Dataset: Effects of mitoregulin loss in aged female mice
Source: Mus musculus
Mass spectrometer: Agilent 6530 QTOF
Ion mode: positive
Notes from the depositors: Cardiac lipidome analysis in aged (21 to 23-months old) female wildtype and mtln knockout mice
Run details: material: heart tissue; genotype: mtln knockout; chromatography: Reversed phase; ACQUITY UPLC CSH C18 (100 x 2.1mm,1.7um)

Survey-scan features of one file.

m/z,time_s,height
398.362,265,2.2e3
242.210,265,2.2e3
838.557,266,5.1e3
261.139,266,3.2e3
641.595,266,1.5e4
316.319,266,1.4e4
688.624,266,4.2e3
458.402,266,4.1e3
447.308,266,3.0e3
672.646,266,2.4e3
141.163,266,2.3e3
155.178,266,2.0e3
483.653,266,1.8e3
111.117,267,2.4e4
125.132,267,2.1e4
139.148,267,1.8e4
167.179,267,1.7e4
181.195,267,1.6e4
153.163,267,1.6e4
666.639,267,1.5e4
195.210,267,1.4e4
363.344,267,1.0e4
209.226,267,9.2e3
625.622,267,9.1e3
223.242,267,5.3e3
113.131,267,4.8e3
183.210,267,4.4e3
416.350,267,3.2e3
665.329,267,2.9e3
127.147,267,2.6e3
169.194,267,2.4e3
197.225,267,2.1e3
525.364,267,1.7e3
355.320,268,8.0e3
295.299,268,5.5e3
394.367,268,3.9e3
456.438,268,3.3e3
327.336,268,2.8e3
402.391,268,2.8e3
100.112,269,2.5e3
804.471,269,1.0e4
806.470,269,7.9e3
402.740,269,5.2e3
403.740,269,3.1e3
348.325,269,2.8e3
493.403,269,2.1e3
628.195,270,5.2e3
783.460,270,2.7e3
493.407,270,2.4e3
460.281,271,1.8e3
480.386,271,3.5e3
690.601,271,3.0e3
691.603,271,1.8e3
458.403,272,3.6e3
882.577,272,3.4e3
796.516,272,2.1e3
397.281,272,2.0e3
846.562,272,1.9e3
376.342,273,1.6e4
365.324,273,5.9e3
256.176,273,3.6e3
341.307,273,3.5e3
450.430,273,3.4e3
742.633,273,3.0e3
747.589,273,2.8e3
517.342,273,2.3e3
723.633,273,2.1e3
459.406,273,2.1e3
795.508,273,2.0e3
256.227,274,2.4e4
239.148,274,1.1e4
501.463,274,8.2e3
254.212,274,5.9e3
405.297,274,2.8e3
581.398,274,2.5e3
452.313,274,2.4e3
564.426,274,2.3e3
272.223,274,1.9e3
538.427,274,1.7e3
442.389,274,5.1e3
131.034,274,4.0e3
526.374,274,3.2e3
356.350,274,2.3e3
113.024,274,2.2e3
547.373,274,1.9e3
724.467,274,1.7e3
875.541,275,9.5e3
377.267,275,8.4e3
438.271,275,2.6e3
515.330,275,1.7e3
584.030,276,9.9e3
645.630,276,3.7e3
319.300,276,3.1e3
342.331,276,2.1e3
438.525,276,1.8e3
671.645,276,1.1e4
514.322,276,1.7e3
767.613,277,4.9e3
430.366,277,2.6e3
525.902,277,2.3e3
